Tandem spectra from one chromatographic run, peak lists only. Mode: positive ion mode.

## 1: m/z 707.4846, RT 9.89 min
Peak m/z	Height %
639.4978	100
640.4955	40
705.5609	19
707.4767	13
641.4850	13
173.1096	10
705.8138	9
694.5770	9
357.0659	8
704.5594	8
277.1211	8
227.7914	7
428.2973	7
693.5723	7
705.4785	7
372.1464	6
705.3615	6
640.1929	6
95.0596	6
367.1645	6
114.0636	6
329.6759	6
340.3477	6
587.7151	6
628.9017	6
703.6011	6
414.3006	5
609.4784	5
559.5044	5

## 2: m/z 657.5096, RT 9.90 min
Peak m/z	Height %
657.5067	100
655.5301	23
401.2598	16
654.5148	14
402.2573	3
359.2894	3
655.3408	3
121.0751	2
338.3078	2
655.3861	2
283.2498	2
655.4363	2
654.6378	2
191.0156	2
416.3025	2
600.4980	2
639.5608	2
375.2428	2
358.2360	2
124.9913	2
513.5023	2
122.0006	1
223.0679	1
654.6008	1
319.1360	1
280.2459	1
248.1541	1
336.2814	1
323.1406	1
441.2571	1
233.1437	1
123.0207	1
178.1553	1
181.1411	1
207.1200	1
412.1053	1

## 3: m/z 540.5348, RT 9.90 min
Peak m/z	Height %
540.5326	100
522.5223	92
284.2839	47
538.5281	24
282.2694	22
523.5224	19
300.2765	18
266.2703	18
537.2988	17
270.2661	15
256.2467	12
537.2576	12
538.9747	12
197.0581	10
237.0946	10
537.5883	9
299.2838	9
119.0612	8
302.2884	8
538.2640	8
95.0547	7
259.1188	7
505.5032	7
124.0220	7
268.0068	6
217.0904	6
357.1367	6
120.0498	6
337.2902	6
341.2911	6
537.5377	6
81.0373	6
163.0861	6
253.0995	6
251.0769	6
257.2504	6

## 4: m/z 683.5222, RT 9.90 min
Peak m/z	Height %
683.5265	100
513.3871	41
401.2599	28
680.5374	24
514.3958	21
681.5533	15
681.3237	13
402.2614	13
668.5519	12
679.5629	11
613.4886	11
277.1693	9
452.3476	9
147.0929	8
681.3851	8
542.3412	7
327.1959	7
403.2692	7
309.1032	6
325.1534	6
645.4875	6
122.0821	6
124.0611	6
303.0738	6
623.4938	6
131.0061	6
200.1317	6
262.1742	6
323.1488	5
383.3241	5
120.0371	5
317.0959	5
500.5142	5
123.0146	5
323.2664	5
338.1125	5

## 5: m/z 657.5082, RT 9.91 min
Peak m/z	Height %
657.5106	100
401.2596	58
655.5286	39
654.5140	22
402.2641	11
338.3088	9
416.3105	7
358.2277	7
308.2429	4
655.6141	4
357.2704	4
82.9144	3
375.2449	3
403.2657	3
186.1108	3
236.1616	3
571.3440	3
282.2697	3
655.3216	3
655.2625	3
158.0883	3
247.1644	3
87.0128	3
460.9417	3
439.1942	2
654.6235	2
132.0664	2
210.0856	2
244.1930	2
307.1103	2
336.2915	2
576.9790	2
173.1118	2
335.2317	2
316.1857	2
284.2589	2

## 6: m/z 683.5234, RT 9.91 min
Peak m/z	Height %
683.5235	100
401.2579	35
513.3836	22
680.5820	13
681.5413	11
402.2638	9
681.3791	5
514.3882	4
411.3092	4
203.1632	4
175.1241	4
335.1887	4
681.3260	4
656.1035	4
147.0929	3
295.1361	3
399.2497	3
629.4583	3
134.0813	3
215.1230	3
177.1370	3
680.4249	3
606.9905	3
657.5457	3
249.0923	3
416.3219	3
94.0377	3
581.4966	3
666.0275	3
163.0533	3
398.3036	3
515.4161	3
664.4395	3
123.0537	2
332.2853	2
534.3682	2

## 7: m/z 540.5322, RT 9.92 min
Peak m/z	Height %
540.5327	100
522.5231	79
284.2795	29
523.5261	26
538.5175	22
256.2493	19
266.2681	18
300.2759	14
302.2889	12
282.2679	10
285.2827	7
537.2579	5
504.5110	4
537.3105	4
303.2930	4
505.5000	4
538.2601	4
537.5415	4
270.2668	3
524.5363	3
520.4981	3
81.0374	3
267.2719	3
483.3852	3
497.2753	2
196.0479	2
221.0941	2
203.0167	2
507.2399	2
257.2498	2
297.2877	2
252.2550	2
133.0757	2
256.2932	2
270.2263	2
133.9995	2

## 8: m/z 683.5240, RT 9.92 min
Peak m/z	Height %
683.5242	100
401.2574	34
680.5572	9
513.3872	8
681.5447	7
402.2632	6
215.1622	5
147.0944	4
398.3127	3
109.0743	3
363.8764	3
131.0620	3
650.0917	2
624.4880	2
680.2584	2
395.2523	2
252.2718	2
259.1146	2
158.0713	2
223.1478	2
681.4274	2
193.0332	2
455.3740	2
623.5220	2
629.5182	2
496.2566	2
151.0595	2
186.1036	2
317.1994	2
663.4546	2
667.6516	2
111.0566	2
135.0894	2
139.0437	2

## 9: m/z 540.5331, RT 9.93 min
Peak m/z	Height %
540.5338	100
522.5207	84
284.2799	37
523.5244	32
538.5181	29
256.2492	23
282.2664	14
266.2686	13
300.2714	12
270.2660	9
537.2545	9
285.2823	8
524.5186	7
302.2945	6
254.2702	6
521.5125	6
537.4940	5
301.2858	5
504.5094	5
293.1319	5
538.3091	5
283.2892	4
181.0592	4
81.0393	4
137.1086	4
296.2820	4
525.4918	4
97.0733	4
251.1052	4
520.4996	4
271.2747	4
85.0759	4
109.0704	4
295.1312	3
537.6165	3
107.0573	3

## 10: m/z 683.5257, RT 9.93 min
Peak m/z	Height %
683.5239	100
401.2571	20
680.5299	16
402.2600	13
681.5491	13
680.5975	7
358.2248	6
496.1631	6
399.3120	5
513.3846	5
268.1099	4
607.4212	3
299.2232	3
367.1726	3
195.0862	3
663.4593	3
681.3228	3
253.1823	3
630.4227	3
304.2828	3
309.1515	3
396.0743	2
613.4905	2
385.2617	2
390.2555	2
321.2616	2
275.1417	2
403.2723	2
549.1979	2
664.5743	2
255.1968	2
289.2761	2
395.2413	2
398.3035	2

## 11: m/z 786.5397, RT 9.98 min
Peak m/z	Height %
122.0703	100
124.0607	76
663.4577	28
664.4557	16
495.2657	11
383.1309	9
439.1994	9
607.3939	8
552.3326	8
551.3275	7
125.0659	7
743.4885	6
675.4894	6
327.0662	5
784.5294	5
783.5897	5
786.5359	4
496.2640	4
123.0769	4
676.4937	4
419.2510	3
784.8698	3
608.4001	3
783.6659	2
784.6823	2

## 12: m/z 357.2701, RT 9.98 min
Peak m/z	Height %
357.2698	100
247.1517	10
161.1123	10
147.0960	9
229.1813	9
215.1646	8
81.0381	7
211.1281	7
149.1100	7
119.0569	6
95.0539	5
167.0844	5
135.0906	5
133.0776	5
293.2179	5
235.1506	4
275.1829	4
121.0742	4
109.0739	4
201.1514	3
216.1639	3
232.1689	3
225.1477	3
221.1374	3
181.1111	3
207.1573	3
258.2159	3
99.0136	3
173.1106	3
143.0665	3
207.1217	3
209.1346	3
107.0598	2
137.0340	2
195.1180	2
355.0880	2

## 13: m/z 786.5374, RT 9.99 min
Peak m/z	Height %
122.0706	100
124.0608	66
663.4536	28
664.4592	24
495.2635	10
123.0729	9
439.1971	8
551.3230	7
786.5389	6
607.3890	6
125.0642	5
665.4667	4
327.0664	3
552.3275	3
383.1327	3
440.2057	3
784.5333	2
384.1327	2

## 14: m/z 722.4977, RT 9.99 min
Peak m/z	Height %
685.4370	100
675.4949	31
686.4391	28
663.4522	22
551.3259	14
676.4969	14
419.2462	11
439.1955	11
664.4553	10
607.3895	9
495.2639	9
383.1309	8
327.0657	7
420.2534	5
552.3330	5
496.2694	4
440.2031	3
608.3975	3
677.5043	3
665.4672	2
251.0308	2
719.5599	2

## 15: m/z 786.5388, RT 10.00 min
Peak m/z	Height %
122.0704	100
124.0612	68
663.4575	28
495.2633	14
551.3251	13
664.4624	13
439.1963	11
607.3875	9
383.1300	8
123.0743	6
496.2683	6
327.0672	6
552.3285	5
125.0632	5
608.3931	4
251.0339	2

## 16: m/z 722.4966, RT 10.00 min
Peak m/z	Height %
685.4374	100
663.4556	25
686.4412	25
495.2636	16
675.4970	15
551.3264	12
439.1984	12
607.3936	11
664.4590	10
327.0672	8
676.4971	8
383.1323	7
419.2469	6
496.2639	5
552.3254	4
608.3911	3
687.4427	3
665.4594	3
440.2033	3
384.1374	2
251.0316	2

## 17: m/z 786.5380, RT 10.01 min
Peak m/z	Height %
122.0706	100
124.0613	70
663.4540	33
664.4579	16
495.2628	16
551.3271	11
123.0742	11
439.1967	9
607.3909	7
383.1296	6
327.0664	5
496.2611	5
665.4662	4
125.0631	4
608.4013	4
440.2058	3
552.3280	3
786.5377	3

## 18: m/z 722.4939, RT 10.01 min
Peak m/z	Height %
685.4376	100
686.4412	27
663.4572	27
495.2633	15
664.4573	14
675.4945	14
551.3267	13
439.1972	10
607.3912	9
383.1319	6
327.0673	6
496.2657	6
676.5016	6
419.2483	5
608.3937	4
552.3298	4
440.1987	3
665.4621	3

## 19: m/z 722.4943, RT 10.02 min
Peak m/z	Height %
685.4376	100
686.4413	25
663.4550	21
675.4930	14
495.2636	12
664.4600	11
551.3271	10
439.1974	7
383.1330	7
676.5021	7
607.3931	6
496.2649	5
608.3956	4
419.2465	4
327.0637	3
552.3297	3
440.1985	3
687.4406	2
665.4580	2

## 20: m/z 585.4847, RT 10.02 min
Peak m/z	Height %
585.4801	100
566.5544	10
301.2841	8
295.1397	8
304.2186	8
308.2846	6
583.2977	6
303.2747	6
583.4396	6
583.2671	5
303.2179	5
582.4946	5
334.2307	5
567.5104	5
281.1464	5
140.0572	4
188.0463	4
283.1342	4
462.3470	4
355.1570	4
93.0396	4
145.0794	4
269.1184	4
582.4490	4
541.4222	4
150.1032	4
439.2240	4
514.3896	4
217.1713	4
491.3383	4
203.1536	4
220.1133	4
225.0569	4
319.2610	4
393.1809	4
543.3876	4

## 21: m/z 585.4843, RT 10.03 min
Peak m/z	Height %
585.4853	100
583.4661	9
582.5345	6
583.3533	5
582.4658	5
281.1207	4
179.0827	4
219.0477	4
304.2174	4
257.2174	4
270.0897	4
277.2773	3
182.0892	3
203.0865	3
325.1526	3
327.2807	3
334.2886	3
283.2478	3
307.2591	3
129.0403	3
569.4917	3
109.0711	3
189.0460	3
195.1157	3
233.0953	3
243.1993	3
389.1619	3
125.1040	3
163.0543	3
552.2469	3
156.0744	3
302.2794	3
570.5251	3
177.1391	3
279.1868	3
525.3314	3

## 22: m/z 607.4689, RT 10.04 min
Peak m/z	Height %
607.4611	100
325.2027	84
605.5103	34
605.5540	32
605.4618	30
604.4054	25
604.5068	24
327.2155	22
604.5723	20
326.1971	19
352.2546	19
605.4298	19
123.0189	17
173.0659	17
605.3143	17
307.1350	16
303.1649	14
549.4833	14
551.5012	14
453.4850	13
548.4814	13
179.0474	13
337.1212	13
124.9952	12
229.1754	12
491.2520	12
561.3420	12
590.4357	12
95.0552	12
314.8105	12
379.2016	12
147.0412	11
251.0706	11
266.2800	11
588.5175	11
323.1424	11

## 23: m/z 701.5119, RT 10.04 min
Peak m/z	Height %
701.5114	100
419.2467	34
699.5956	14
699.5512	11
215.1271	10
414.2939	8
327.2132	7
425.3403	7
637.5247	6
380.2443	6
325.2010	5
420.2531	5
681.5869	5
698.6112	5
124.0608	5
165.0661	5
697.6038	5
389.2466	5
161.1105	4
415.3005	4
699.4561	4
633.4895	4
593.4069	4
591.3680	4
215.1620	4
135.0921	4
447.2871	4
328.2240	4
574.3787	4
278.1724	4
698.5677	4
397.1739	4
505.3407	4
426.3421	4
699.9675	4
345.2338	4

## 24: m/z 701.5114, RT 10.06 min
Peak m/z	Height %
701.5124	100
419.2475	49
699.5824	10
698.5577	8
699.9555	7
698.4863	7
681.5970	5
699.4970	5
327.2134	5
414.2945	5
205.1040	5
699.3615	5
698.6106	4
425.3391	4
401.2361	4
637.5224	4
420.2545	4
632.4913	4
467.3092	4
255.1959	4
632.4592	4
697.6066	4
165.0696	3
631.5547	3
438.7853	3
631.4668	3
682.6028	3
388.0689	3
629.5476	3
302.1967	3
324.2606	3
680.8358	3
699.8536	3
209.1165	3
252.1446	3
563.5197	3

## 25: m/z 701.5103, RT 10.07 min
Peak m/z	Height %
701.5112	100
419.2473	39
414.2924	14
420.2477	11
698.5710	10
699.9687	9
680.5988	9
637.5085	8
699.6071	8
681.5936	7
631.4625	7
699.5195	7
634.4384	6
699.3542	6
339.2564	6
633.4923	6
415.2961	6
699.4528	6
699.1505	5
447.2744	5
397.1672	5
158.0602	5
133.0747	4
291.1539	4
554.3602	4
157.1028	4
682.5781	4
225.0922	4
165.0721	4
227.0831	4
427.2440	4
175.0138	4
698.6223	3
321.2290	3
279.1704	3
699.6658	3

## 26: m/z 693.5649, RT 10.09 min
Peak m/z	Height %
693.5672	100
691.5601	11
676.5697	6
625.5114	5
691.4218	4
414.2978	4
684.4667	3
677.5786	3
255.1937	3
463.3565	3
631.4694	3
690.5576	3
690.0851	2
185.1154	2
629.4403	2
627.3652	2
511.3380	2
690.4969	2
590.8430	2
679.5907	2
678.5872	2
610.4257	2
675.6061	2
691.6620	2
187.0187	2
127.0834	2
197.1025	2
527.4064	2
165.0683	2
321.2414	2
566.3362	2
677.6182	2
403.1962	2
351.2127	2
561.4902	2
637.5170	2

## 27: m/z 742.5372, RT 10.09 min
Peak m/z	Height %
742.5425	100
701.5114	96
458.2593	63
703.5225	40
740.5049	33
459.2682	28
739.4848	27
740.1691	23
739.5952	22
317.1971	21
419.2492	20
740.2281	20
702.5035	20
738.5598	15
675.5714	14
82.9135	12
740.5705	12
206.1235	11
381.1802	11
681.5195	11
379.2445	10
740.6868	10
319.2131	9
221.0953	9
411.3562	9
315.8620	9
209.0589	9
417.2795	9
158.9417	8
165.0726	8
335.1999	8
425.2026	8
458.7980	8

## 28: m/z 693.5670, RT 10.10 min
Peak m/z	Height %
693.5667	100
691.5757	10
690.5516	5
414.2970	4
353.2607	4
676.5693	3
691.3711	2
677.5700	2
625.5462	2
463.3618	2
527.4053	2
253.1426	2
271.0983	2
630.5394	2
690.8602	2
223.0754	2
147.0929	2
633.5247	2
625.5010	1
105.0425	1
321.2386	1
631.4551	1
158.0583	1
377.3965	1
465.3760	1
659.4275	1
390.2194	1
691.4196	1
121.0795	1
678.6491	1
645.8913	1
528.3866	1
634.4828	1

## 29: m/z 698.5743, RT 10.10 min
Peak m/z	Height %
414.2944	100
695.5673	75
419.2464	66
415.2957	57
631.4745	38
696.5747	27
694.5720	26
696.0013	22
634.4432	20
698.5823	20
696.5387	20
95.0550	19
237.0956	18
695.7034	17
367.1582	16
156.0451	15
201.1466	14
425.3320	14
695.8130	14
630.5429	13
633.4942	13
416.3119	12
680.6098	12
124.0620	12
343.1685	12
696.2312	12
195.0867	11
337.1512	11
438.2886	11
81.0381	11
221.0632	11
511.2934	11
350.0221	10
634.4901	10
678.5769	10
695.4034	10

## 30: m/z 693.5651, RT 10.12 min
Peak m/z	Height %
693.5652	100
691.5555	5
353.2642	3
414.2922	2
691.4177	2
680.6053	2
676.5615	1
690.5676	1
630.5511	1
527.3917	1
625.5090	1
690.4622	1
361.2604	1
690.5372	1
115.0116	1
295.1392	1
363.2737	1
633.4771	1
459.0945	1
90.9453	1
140.0839	1
253.0973	1
678.5709	1
267.1106	1
626.5204	1
407.1957	1
535.4667	1
325.2016	1
137.0327	1
604.7476	1
631.4702	1
253.1450	1
635.4561	1
690.0015	1
305.1646	1
334.1738	1

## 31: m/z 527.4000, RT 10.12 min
Peak m/z	Height %
527.4053	100
161.0325	25
525.2686	18
147.0151	14
524.3031	12
525.2249	9
124.0621	8
211.0762	7
224.0832	6
341.1113	6
239.1135	6
411.3163	5
294.1614	5
524.5930	5
283.2427	5
291.1379	5
123.0142	5
145.0763	4
195.1262	4
368.1698	4
433.3710	4
219.0710	4
311.1731	4
525.4277	4
250.1055	4
313.0493	4
222.0712	3
247.1174	3
344.2160	3
525.1354	3
197.0591	3
260.1833	3
445.0498	3
295.1422	3
467.1881	3
269.1265	3

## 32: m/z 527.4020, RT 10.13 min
Peak m/z	Height %
527.4016	100
147.0156	25
525.2990	17
161.0319	17
339.1306	5
197.0615	5
124.0607	5
133.0024	4
223.0724	4
524.5984	4
400.2004	3
280.2505	3
335.1819	3
523.6116	3
307.1913	3
524.2792	3
461.3490	3
119.9277	3
339.1741	3
524.4472	3
149.1102	3
281.1346	3
363.2039	3
171.9906	3
311.1215	3
279.1506	2
110.0038	2
294.1580	2
425.3016	2
484.4807	2
525.4629	2
107.0593	2
180.1175	2
195.0885	2
293.0901	2
333.3137	2

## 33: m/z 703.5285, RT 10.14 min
Peak m/z	Height %
419.2466	100
703.5270	83
701.5147	39
700.4598	17
700.2230	16
420.2523	14
701.2926	11
633.4775	11
634.4508	10
632.4780	9
439.1874	8
327.1292	8
701.3916	7
161.0006	7
631.4559	7
313.1500	6
329.2357	6
537.3389	6
149.1076	6
166.0687	6
460.2910	6
700.6024	6
254.0911	6
699.5931	6
700.8196	6
177.0654	6
180.0569	6
640.4919	6
229.1338	6
130.9801	6
165.0882	5
169.0210	5
313.1881	5
632.5542	5
151.0145	5
682.7626	5

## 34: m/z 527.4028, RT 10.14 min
Peak m/z	Height %
527.4033	100
147.0149	22
161.0334	7
132.9982	7
267.1090	6
525.2234	5
525.3010	5
295.1393	5
279.1480	4
524.6087	4
265.2451	4
250.1631	4
298.1150	4
524.4996	4
223.0765	4
452.1873	4
195.0821	3
119.0585	3
314.1454	3
525.4319	3
123.0114	3
262.1428	2
337.1933	2
339.1359	2
456.2297	2
221.1039	2
235.1160	2
351.3144	2
209.0608	2
299.0975	2
311.1510	2
433.1647	2
292.1861	2
523.5998	2
163.1230	2
509.4803	2

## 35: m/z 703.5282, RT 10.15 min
Peak m/z	Height %
419.2456	100
703.5250	48
420.2511	34
701.5261	34
701.4926	31
700.2108	22
701.5661	22
632.4683	17
633.4845	14
700.5881	11
701.2959	9
349.2007	9
159.0956	8
700.4826	8
696.3409	7
700.5322	7
583.2782	7
321.1665	6
371.2307	6
401.2404	6
420.3347	6
178.1534	6
421.2498	6
463.2990	6
634.4839	6
634.4465	6
147.0930	6
425.9258	6
504.8244	6
205.0005	5
373.1855	5
684.7022	5
181.0611	5
460.9906	5
464.3188	5
504.4749	5

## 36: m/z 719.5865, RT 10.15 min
Peak m/z	Height %
719.5826	100
357.2709	18
717.9779	9
717.5703	9
716.5158	7
414.2892	6
358.2686	5
179.0829	5
446.2736	5
250.1313	5
153.0311	4
371.7441	4
329.1378	4
344.8946	4
717.7427	4
325.1994	4
347.2440	4
358.3079	4
717.1520	4
717.3705	4
663.5276	4
717.6391	4
155.0442	4
716.6367	4
99.0533	4
195.1286	4
420.3208	4
439.3102	4
267.1606	4
598.4968	4

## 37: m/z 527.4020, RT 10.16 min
Peak m/z	Height %
527.4039	100
147.0157	30
132.9992	9
525.2767	6
425.3358	5
439.3444	4
95.0563	4
525.5000	4
525.5978	3
337.1446	3
123.0159	3
202.1027	3
205.0679	3
524.5946	3
254.2768	3
525.2210	3
351.1722	3
326.0980	2
237.0955	2
179.0888	2
265.0944	2
423.1502	2
167.0469	2
168.0525	2
193.1065	2
314.3004	2
479.2080	2
195.0833	2
197.0641	2
366.9684	2
414.3988	2
510.4979	2
279.1419	2
284.2741	2
334.1891	2
361.1801	2

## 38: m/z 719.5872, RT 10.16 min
Peak m/z	Height %
719.5812	100
717.5370	22
357.2751	15
716.5156	13
716.4697	11
460.2771	7
717.3297	7
233.1556	7
494.6037	6
716.6061	5
717.7309	5
247.8246	5
593.2581	4
195.7864	4
353.1477	4
496.3535	4
297.1188	4
248.1641	4
305.8549	4
664.4631	4
467.3016	4
226.1757	4
236.2186	4
690.1996	4
455.3568	3
461.2825	3
503.3146	3
183.0497	3
186.0623	3
631.5485	3
645.4189	3

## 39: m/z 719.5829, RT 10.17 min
Peak m/z	Height %
719.5793	100
717.5201	9
716.5209	8
357.2747	7
717.7469	7
322.1977	6
621.5196	6
716.5751	6
267.1679	5
717.3766	5
181.0629	5
525.3505	5
463.3544	4
123.0151	4
663.4532	4
215.1405	3
717.2544	3
467.3007	3
700.7938	3
197.0616	3
578.3461	3
641.5519	3
248.1493	3
445.2780	3
439.2923	3
460.2690	3
717.5962	3
699.9932	3
244.1525	3
383.1327	3
251.0405	3
285.0735	3
287.1719	3
415.9209	3
567.3559	3
295.1403	3

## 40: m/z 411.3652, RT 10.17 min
Peak m/z	Height %
411.3686	100
409.2222	22
187.1004	20
188.1088	12
195.0847	10
409.1758	10
200.1121	7
193.0659	7
199.1081	6
173.0822	4
396.3654	4
194.0706	4
241.1772	4
90.9490	4
188.9940	3
279.1075	3
160.0804	3
181.0701	3
239.1155	3
132.0440	3
240.9408	3
124.9941	3
197.0881	3
152.0857	3
279.1385	3
387.9584	3
95.0554	3
201.1159	3
235.0834	3
237.0975	3
393.0990	3
203.0889	3
244.0746	3
175.1005	2
183.0699	2
213.1250	2

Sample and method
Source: Homo sapiens
MS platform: maXis
Sample: material: feces on swab; treatment: storage in 100% ethanol
Data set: 20200205 FecalKit LCMS Evaluation
Keywords: fecal, swabs
